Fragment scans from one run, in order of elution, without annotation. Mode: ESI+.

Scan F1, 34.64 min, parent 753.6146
strong (>30%): 184.0871
medium (5-30%): 185.0611 186.0730 570.5551
weak (<5%): 86.0241

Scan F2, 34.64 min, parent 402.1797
strong (>30%): 99.0690 222.0771 225.1331 226.0710 239.0430 239.9890 296.0760
medium (5-30%): 100.0141 221.0610 295.1480

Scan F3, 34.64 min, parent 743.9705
strong (>30%): 412.7530 427.7000 496.8770 511.9220 538.8860 620.8431
medium (5-30%): 184.0361 454.7760 511.5550 525.8110

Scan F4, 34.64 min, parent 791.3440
strong (>30%): 184.0650
medium (5-30%): 86.0930 314.3890 651.5840 733.5770 775.3450

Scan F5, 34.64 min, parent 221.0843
strong (>30%): 149.0090
medium (5-30%): 56.9770 73.0520 74.9990 91.0380 93.0790 121.0250
weak (<5%): 95.1130 177.0000

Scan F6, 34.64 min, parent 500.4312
strong (>30%): 73.9940
medium (5-30%): 102.0501 203.0501 444.3621
weak (<5%): 58.9160

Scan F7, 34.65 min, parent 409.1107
strong (>30%): 70.9880 111.0201 121.0580 123.0810 189.0971 228.9080 271.0620 353.0921 356.9260 391.3360

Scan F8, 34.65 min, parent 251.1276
strong (>30%): 59.0070
medium (5-30%): 56.9081 95.0820 98.8880 120.0960 149.0120 153.0500 233.0890
weak (<5%): 121.0690 163.0361

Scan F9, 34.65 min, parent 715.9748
strong (>30%): 385.8150 400.6760 427.8200 469.9740 484.7900 511.9290 515.9180 580.0160 592.8980 607.0781

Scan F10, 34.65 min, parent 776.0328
strong (>30%): 357.2180 387.9200 470.8720 482.8830 512.9320 513.8781 539.7140 545.9560 581.8951 719.0580

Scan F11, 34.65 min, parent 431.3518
strong (>30%): 165.1891 167.0211 361.0500
medium (5-30%): 71.0910 72.9330 85.0861 91.0620 193.0850 203.0990 360.1611

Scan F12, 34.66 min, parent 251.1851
strong (>30%): 56.9620 59.0271 196.1560 234.1460 235.1300
medium (5-30%): 59.9650 98.9210 101.0610 149.0061 224.0800

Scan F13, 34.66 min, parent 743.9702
strong (>30%): 184.0251
medium (5-30%): 413.8340 497.9071 539.9431 621.8511
weak (<5%): 83.1090

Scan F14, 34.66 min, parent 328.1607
strong (>30%): 221.1130 225.0140 239.0600
medium (5-30%): 56.9910 73.0441 90.9850 99.0141 233.9331
weak (<5%): 85.0950 166.9471

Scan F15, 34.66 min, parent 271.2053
strong (>30%): 56.8970 71.0040 81.0791 83.0670 94.9660 109.1150 147.0860 215.0970 229.1040 253.1270

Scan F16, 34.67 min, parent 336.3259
strong (>30%): 70.9131 83.0890 95.0321 109.0720 133.0430 151.1710 294.1430 301.2251 318.2380 318.9990

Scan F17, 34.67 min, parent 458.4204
strong (>30%): 127.1520 308.3260
medium (5-30%): 71.0400 88.0791 109.1370 153.0851 181.0130 199.1000 203.0430 241.3000

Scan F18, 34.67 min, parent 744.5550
strong (>30%): 184.0941
medium (5-30%): 185.0190 604.5430 621.6080

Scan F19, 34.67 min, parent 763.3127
strong (>30%): 184.0551 184.9991
medium (5-30%): 186.1301 286.3350 746.3701

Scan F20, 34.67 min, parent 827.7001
strong (>30%): 184.0611 645.6121
medium (5-30%): 147.0120 185.0940 623.4110 769.5460

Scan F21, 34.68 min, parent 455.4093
strong (>30%): 70.9261 81.0890 85.0451 123.1530 167.1050 213.1241 231.0340 355.7130 384.8260 437.3311

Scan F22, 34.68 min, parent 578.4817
strong (>30%): 267.1320 283.1711 307.2371 531.5040 561.5580
medium (5-30%): 81.0210 95.0051 97.0890 271.0611 295.1620

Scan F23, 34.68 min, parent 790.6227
strong (>30%): 184.0701
medium (5-30%): 185.1160 186.0081
weak (<5%): 86.1090

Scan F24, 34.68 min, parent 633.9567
strong (>30%): 264.2320 265.2230 278.2711 279.2900 383.7480 425.7401 467.9171 509.9190 524.8760 551.9510

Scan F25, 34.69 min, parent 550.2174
strong (>30%): 356.7210 384.7510 426.8360
medium (5-30%): 222.0710 239.1411 240.0720 241.0490 468.6660 469.0821 510.9391

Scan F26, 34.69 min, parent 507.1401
strong (>30%): 123.0480 124.0130 381.8091
medium (5-30%): 353.9101 367.7990 381.4200 412.1020 423.9560 490.4260 491.3741

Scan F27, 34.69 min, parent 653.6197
strong (>30%): 340.3300 553.9490 653.6230
medium (5-30%): 358.3750 385.9060 427.8030 469.7690 511.7430 526.9800 586.0681

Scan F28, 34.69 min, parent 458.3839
strong (>30%): 127.0721 181.0400 203.0521 308.1660
medium (5-30%): 56.9620 88.0850 109.1190 152.9120 185.1610 199.0160

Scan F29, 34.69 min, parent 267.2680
strong (>30%): 56.9440 71.0410 83.0470 95.0710 97.0440 109.1020 123.0160 148.9670
medium (5-30%): 69.0620 98.9730

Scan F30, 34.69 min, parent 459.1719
strong (>30%): 148.9691 159.0161 167.0220 225.0291 226.0120 239.0790 240.0251 299.0410 299.9190 383.3311

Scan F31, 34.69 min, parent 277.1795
strong (>30%): 57.0370 59.9840 108.1081 176.2030 222.1040 236.1880 261.1320
medium (5-30%): 58.0160 109.1330 221.0150

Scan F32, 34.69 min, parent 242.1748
strong (>30%): 54.9060 57.0410 69.0750 70.9930 80.9550 87.9140 97.0510 182.1610 200.0331 214.0010

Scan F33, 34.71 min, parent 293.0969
strong (>30%): 101.0021 123.0841 148.9711
medium (5-30%): 56.9581 58.9920 71.0450 109.1401 197.0560 233.1111 275.1501

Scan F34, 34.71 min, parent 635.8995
strong (>30%): 266.2980 267.2510 369.4261 617.7191
medium (5-30%): 284.2631 368.4530 427.7670 469.8820 511.9200 553.9960

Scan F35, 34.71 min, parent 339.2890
strong (>30%): 56.9960 69.0540 71.0991 83.0740 95.0890 97.0881 111.0611 283.2280 304.2630 322.3541

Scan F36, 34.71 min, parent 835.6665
strong (>30%): 184.0211 652.6600 776.6550
medium (5-30%): 86.0690 146.8891 185.0870
weak (<5%): 630.6580

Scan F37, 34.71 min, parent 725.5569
strong (>30%): 542.5220 666.6310
medium (5-30%): 86.0910 146.9581 362.2010 669.7320
weak (<5%): 95.0620

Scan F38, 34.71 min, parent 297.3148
strong (>30%): 54.9270 56.9750 225.1140 227.0480
medium (5-30%): 68.9880 70.9900 73.0571 91.0171 97.0490 282.9430

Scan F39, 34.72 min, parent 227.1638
strong (>30%): 55.0241 83.0380
medium (5-30%): 73.0431
weak (<5%): 69.0720 209.0681

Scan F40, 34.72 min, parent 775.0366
strong (>30%): 314.2570 315.2550 509.9940 578.0120 715.0681
medium (5-30%): 383.7320 425.7990 467.8710 541.8910 604.9830

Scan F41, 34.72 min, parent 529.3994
strong (>30%): 104.0881 184.0070 529.3981
medium (5-30%): 86.0921 102.0721 511.3920

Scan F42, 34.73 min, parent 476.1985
strong (>30%): 142.0211 224.0921 226.9380 240.0450 241.1460 372.0530
medium (5-30%): 88.0980 222.9490 297.0610 297.9731

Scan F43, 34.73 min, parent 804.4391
strong (>30%): 621.5830
medium (5-30%): 86.0610 146.9870 184.0780 369.4100 427.2141 599.5330 745.5311

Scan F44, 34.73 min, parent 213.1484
strong (>30%): 54.9500 56.9900 69.0651 98.9970 141.0620
medium (5-30%): 95.0220 97.0720 111.0830 125.9921 157.0210

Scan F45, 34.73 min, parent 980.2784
strong (>30%): 167.1901 239.1700 280.9920 285.0380 299.0430 355.1221 358.8280 429.1920 551.8290 603.6570

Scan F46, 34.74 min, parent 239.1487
strong (>30%): 237.1980
medium (5-30%): 56.9480 58.9040 82.9671 95.1310 105.1260 109.0040 137.1030 160.9951 219.9200

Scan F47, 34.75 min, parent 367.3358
strong (>30%): 197.0400
medium (5-30%): 56.9670 58.9891 81.0880 95.1150 97.0770 132.9801 145.0470 147.0020 159.1120

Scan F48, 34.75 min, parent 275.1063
strong (>30%): 105.0900 197.0550 257.1740
medium (5-30%): 95.0660 109.1050 111.1430 123.0640 146.9790 201.0470 215.1780

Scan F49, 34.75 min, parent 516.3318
strong (>30%): 119.0551 327.3550 355.2671 498.3890
medium (5-30%): 85.0780 88.0670 89.0610 89.9271 127.0141 460.1890

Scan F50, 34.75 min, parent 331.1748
strong (>30%): 99.0691
medium (5-30%): 57.0020 84.9980 90.9861 94.9420 108.0940 117.0240 149.1280 163.1060 177.0750

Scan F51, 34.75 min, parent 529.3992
strong (>30%): 104.0360 183.9700 184.9771 369.3720 512.4200
medium (5-30%): 86.0051 102.0621 103.0450 105.1101 298.8841

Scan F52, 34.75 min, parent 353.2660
strong (>30%): 56.9831 69.0000 83.0310 95.0570 99.0321 100.0070 109.0620 110.9600 233.1170 335.1410

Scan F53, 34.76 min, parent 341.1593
strong (>30%): 73.0301 91.0800 99.0611
medium (5-30%): 54.9531 56.9400 71.0190 83.0340 85.0731 94.9981 325.0001

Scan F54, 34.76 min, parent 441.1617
strong (>30%): 98.9700 352.1190
medium (5-30%): 56.9790 83.0601 135.0561 158.9691 315.1311 356.6910 370.8900 381.2541

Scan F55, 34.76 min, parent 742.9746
strong (>30%): 184.1120 619.9501
medium (5-30%): 453.9081 469.4060 495.7240 510.8000 524.9820 537.5350 537.9691 538.3040

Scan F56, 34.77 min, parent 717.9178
strong (>30%): 184.0460 386.8481 428.7831 470.9641 485.8940 512.7470 513.1061 544.8970 580.8560 608.0330

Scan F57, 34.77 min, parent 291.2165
strong (>30%): 104.9201 121.0421 197.0120 273.1721
medium (5-30%): 68.9570 95.1080 108.9991 123.0750 213.1030 245.1400

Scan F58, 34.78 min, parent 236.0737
strong (>30%): 56.9510 94.9840 140.9711 180.0441 219.1020
medium (5-30%): 55.9351 57.9001 104.1010 105.0230 179.2180

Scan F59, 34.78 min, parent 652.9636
strong (>30%): 427.8100 469.9130 511.8860 553.9611
medium (5-30%): 265.2331 340.3151 485.0240 526.9780 581.2330 586.0750

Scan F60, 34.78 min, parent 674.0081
strong (>30%): 381.8820 423.7300 465.8050 507.9130 522.9131 550.0131
medium (5-30%): 382.7400 438.6960 508.4450 581.9891

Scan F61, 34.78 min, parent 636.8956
strong (>30%): 264.3020 265.1980 485.7791 513.7371 619.5190
medium (5-30%): 282.2831 283.2151 357.8000 385.7600 556.1300

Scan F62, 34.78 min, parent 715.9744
strong (>30%): 383.9070 425.8740 440.8160 467.9090 482.7650 509.9750 563.8700 577.8881 605.0780
medium (5-30%): 513.7460

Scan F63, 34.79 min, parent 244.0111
strong (>30%): 54.9101 72.9100
medium (5-30%): 95.0410 114.0260 159.8470 180.0770 187.9700 216.1671 226.0901 227.0461

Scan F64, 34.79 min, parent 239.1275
strong (>30%): 44.9510 56.9730 72.9510 88.9860 91.0020 105.0711 221.0910
medium (5-30%): 95.0960 123.1310 133.0840

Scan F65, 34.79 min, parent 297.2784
strong (>30%): 54.9440 57.0280 81.1100 225.0140 226.9250 282.8940
medium (5-30%): 68.9491 72.9991 91.0041 97.0340

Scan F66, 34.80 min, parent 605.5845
strong (>30%): 299.2711 346.2600 570.5980
medium (5-30%): 81.0300 83.0440 85.0950 95.0340 225.1411 264.2121 265.1950

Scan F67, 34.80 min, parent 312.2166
strong (>30%): 56.9641 221.1080 222.0530 226.0410 239.0290 240.0620 249.2301 267.2700
medium (5-30%): 165.0110 225.0080

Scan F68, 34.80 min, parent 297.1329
strong (>30%): 54.9001 225.0311 227.0730
medium (5-30%): 56.9660 68.9150 73.0510 80.9920 91.0291 225.9871 229.0140

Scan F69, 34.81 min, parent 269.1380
strong (>30%): 54.9860 56.9970 99.0611 100.0330
medium (5-30%): 71.0020 83.0230 84.0881 87.9640 157.9871 227.9980

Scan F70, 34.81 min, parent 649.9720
strong (>30%): 263.3051 264.1750 438.7370 507.9130 522.8961 549.9910 582.0130
medium (5-30%): 262.1160 265.2250 550.4160

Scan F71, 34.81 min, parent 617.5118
strong (>30%): 617.5040
medium (5-30%): 357.6731 384.8400 385.6940 426.6861 427.7300 469.8420 484.8281 511.8430 554.0440

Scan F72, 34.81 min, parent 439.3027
strong (>30%): 327.0811 383.1170
medium (5-30%): 56.9351 95.0700 102.0841 379.2950
weak (<5%): 81.0820 123.1440 183.2230

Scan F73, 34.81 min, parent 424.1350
strong (>30%): 99.0700 353.8560
medium (5-30%): 56.9380 80.9780 89.0630 114.9180 133.0020 238.9930 373.0330 406.2470

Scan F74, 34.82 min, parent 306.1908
strong (>30%): 99.0451
medium (5-30%): 54.8940 73.0641 88.0631 113.0261 133.1080 260.0270 288.1421
weak (<5%): 107.0701 246.1421

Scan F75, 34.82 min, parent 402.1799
strong (>30%): 99.0891 224.9821 225.9940 296.0930
medium (5-30%): 100.0900 221.1270 222.0950 238.9691 240.0490 300.0781

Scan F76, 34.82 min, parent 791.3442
strong (>30%): 184.1151 315.3580
medium (5-30%): 86.0640 314.2820 775.4490
weak (<5%): 733.6550

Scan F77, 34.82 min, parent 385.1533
strong (>30%): 149.0350 222.9650 225.0831 227.0110 241.1110 358.7380
medium (5-30%): 91.0680 166.9821 225.9120 331.0331

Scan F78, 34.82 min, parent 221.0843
strong (>30%): 148.9940
medium (5-30%): 72.9590 75.0161 91.0450 93.0100 177.0121 208.8540
weak (<5%): 57.0260 69.0380 181.0291

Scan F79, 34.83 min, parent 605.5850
strong (>30%): 299.1870 300.3660 346.3311 347.3441 571.6320
medium (5-30%): 66.9181 68.9440 135.1260 202.0800 266.1711

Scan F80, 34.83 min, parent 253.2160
strong (>30%): 56.9970 68.8840 81.0051 95.0561 98.9880 141.0490 179.0891 197.1390
medium (5-30%): 97.0301 109.0920

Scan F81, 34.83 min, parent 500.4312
strong (>30%): 74.0161
medium (5-30%): 102.1150 203.0531 444.1890

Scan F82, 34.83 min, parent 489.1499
strong (>30%): 105.0100 119.0780 122.9780 411.1490 418.8040
medium (5-30%): 73.0340 328.3531 376.8110 377.1871 433.2531

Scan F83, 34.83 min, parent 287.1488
strong (>30%): 99.0790 269.1170
medium (5-30%): 54.9870 57.0140 69.0831 81.0630 111.0861 123.1170 161.1020 185.0170

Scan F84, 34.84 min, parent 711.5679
strong (>30%): 570.6130
medium (5-30%): 95.0990 412.3360 439.3250 466.3470 466.7861 493.4770 494.4110 522.4871 652.4790

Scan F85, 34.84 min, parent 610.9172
strong (>30%): 355.0240 356.0450
medium (5-30%): 221.0170 238.8371 300.2240 426.7910 468.8500 483.9990 510.8260 542.8730

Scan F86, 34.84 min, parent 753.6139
strong (>30%): 184.0531
medium (5-30%): 185.0430 186.0600 570.5200

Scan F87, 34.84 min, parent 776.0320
strong (>30%): 384.8061 426.7710 468.8210 483.8980 510.9431 514.8051 542.9150 578.9481 605.9760 716.0291

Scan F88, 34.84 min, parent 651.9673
strong (>30%): 264.3230 265.2440 509.8911 551.9561 633.7310
medium (5-30%): 383.7460 425.7700 467.8650 524.9490 584.0370

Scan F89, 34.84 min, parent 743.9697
strong (>30%): 412.7650 454.8290 496.7980 511.8260 538.9370 620.9150
medium (5-30%): 183.9451 427.6960 470.0210 525.8760

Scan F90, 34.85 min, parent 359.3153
strong (>30%): 99.0741
medium (5-30%): 55.0410 56.9781 71.0760 81.0080 270.1710 341.3081
weak (<5%): 94.9000

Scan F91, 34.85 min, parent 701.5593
strong (>30%): 184.1351
medium (5-30%): 185.0060
weak (<5%): 227.1110

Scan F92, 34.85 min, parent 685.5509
strong (>30%): 359.9500 411.3690 412.3531 440.4101 467.4081 468.4110 496.4401 570.6100
medium (5-30%): 95.1160 439.3640

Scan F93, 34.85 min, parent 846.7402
strong (>30%): 184.1600
medium (5-30%): 86.0531 185.0180 186.0520 239.1970
weak (<5%): 124.9050 225.0571

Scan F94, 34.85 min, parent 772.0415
strong (>30%): 184.0700 221.0430 225.1051 239.0491 240.0300 298.9800 370.1200 507.9730 511.6880 539.8481

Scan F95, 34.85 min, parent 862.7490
strong (>30%): 184.0430 264.2040 549.5471 563.4440 575.5240 589.4821 591.5671
medium (5-30%): 86.1230 552.3361 601.4310

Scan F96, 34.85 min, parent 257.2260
strong (>30%): 57.0340 70.9690 81.0120 83.0540 85.1151 108.0120 133.0121 136.0430 183.1181 201.1580

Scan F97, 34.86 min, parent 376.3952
strong (>30%): 83.0350 123.0700 135.1511 147.0710 160.9901 175.1441 243.1050 341.3031
medium (5-30%): 80.9870 132.9521

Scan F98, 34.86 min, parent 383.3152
strong (>30%): 327.0251
medium (5-30%): 57.0290 71.0440 81.0921 85.0100 95.1120 97.1141 197.1230 213.1080 355.7800

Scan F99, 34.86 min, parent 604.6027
strong (>30%): 264.2380
medium (5-30%): 67.0080 95.0801 97.0830 236.2101 252.1340 282.2801 345.2890 429.6980 569.5991

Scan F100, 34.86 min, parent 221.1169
strong (>30%): 72.9560 73.9631 91.0500 92.0370
medium (5-30%): 86.9680 96.0380 161.9480 166.0870 180.1070 204.0981

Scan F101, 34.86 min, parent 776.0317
strong (>30%): 386.7040 428.7591 470.7971 512.8901 516.9420 544.8490 580.9141 717.9811
medium (5-30%): 543.7960 607.9380

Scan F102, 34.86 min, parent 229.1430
strong (>30%): 100.0340
medium (5-30%): 54.9440 69.0270 88.0590 108.0360 109.1271 114.0980 115.0981 151.0050
weak (<5%): 95.0340

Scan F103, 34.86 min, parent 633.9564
strong (>30%): 264.2711 265.2730 383.7040 425.8661 509.9760 551.9550
medium (5-30%): 279.2820 355.7630 467.7601 482.7941

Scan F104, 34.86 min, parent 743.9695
strong (>30%): 184.0230 539.9330 621.9090
medium (5-30%): 413.7641 428.5121 455.7831 470.7780 497.9070 511.8701 512.8151

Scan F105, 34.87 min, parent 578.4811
strong (>30%): 283.0561 307.2580 531.4440
medium (5-30%): 81.0860 123.0500 239.0261 267.2220 306.9041 545.3120 561.4990

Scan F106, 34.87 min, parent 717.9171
strong (>30%): 384.7101 385.8020 427.7401 469.9020 511.9110 543.8710 564.9190 579.9141 592.9520 607.1530

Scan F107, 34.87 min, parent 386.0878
strong (>30%): 225.1380 226.0940 357.7990
medium (5-30%): 74.0580 91.0871 148.9801 221.0500 221.9720 239.1120 240.0100

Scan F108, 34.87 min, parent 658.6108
strong (>30%): 264.2550
medium (5-30%): 262.1730 282.1850 616.8411
weak (<5%): 252.1760 507.8361 534.9371 640.5911

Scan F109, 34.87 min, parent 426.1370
strong (>30%): 229.0090 270.9530 355.7520 383.8040
medium (5-30%): 57.0280 101.0540 184.0551 210.2381 292.1650 348.9530

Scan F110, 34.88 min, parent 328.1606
strong (>30%): 221.0750 239.0470
medium (5-30%): 57.0090 91.0850 95.0350 98.9331 111.0591 153.0260 224.9960 252.1051

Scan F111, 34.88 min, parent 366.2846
strong (>30%): 58.9360 69.0130 80.9890 88.0071 95.0041 101.0250 121.0340 149.0240 348.0600 349.0990

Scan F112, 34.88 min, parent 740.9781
strong (>30%): 184.0600
medium (5-30%): 185.0251 186.0130 299.0460 466.7591 493.6520 535.9510 617.7890 618.1700 621.7371

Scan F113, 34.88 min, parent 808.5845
strong (>30%): 184.0791
medium (5-30%): 86.0250 146.9700 603.5450 625.5870 749.5350

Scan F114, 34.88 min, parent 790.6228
strong (>30%): 184.1351
medium (5-30%): 85.9781 185.0790 185.9850

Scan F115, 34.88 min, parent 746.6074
strong (>30%): 184.0710
medium (5-30%): 146.9070 185.0400 286.2830 623.6410
weak (<5%): 601.6840 606.7620

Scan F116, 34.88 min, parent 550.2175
strong (>30%): 356.6870 384.3850 384.9701 426.8391 468.8420
medium (5-30%): 222.1160 239.1230 240.1580 241.0570 510.9680

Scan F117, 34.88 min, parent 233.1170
strong (>30%): 56.9841 105.0350 121.0020 144.9880 159.0200 177.1520 187.1340
medium (5-30%): 95.1140 107.0321 215.2030

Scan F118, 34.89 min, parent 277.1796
strong (>30%): 54.9970 56.9700 59.9951 108.0771 162.0150 166.0000 176.0600 222.0780 236.2320
medium (5-30%): 134.0031

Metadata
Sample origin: Homo sapiens
MS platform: Orbitrap Eclipse
Material: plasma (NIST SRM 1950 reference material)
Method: MS/MS in quadrupole linear ion trap
Study: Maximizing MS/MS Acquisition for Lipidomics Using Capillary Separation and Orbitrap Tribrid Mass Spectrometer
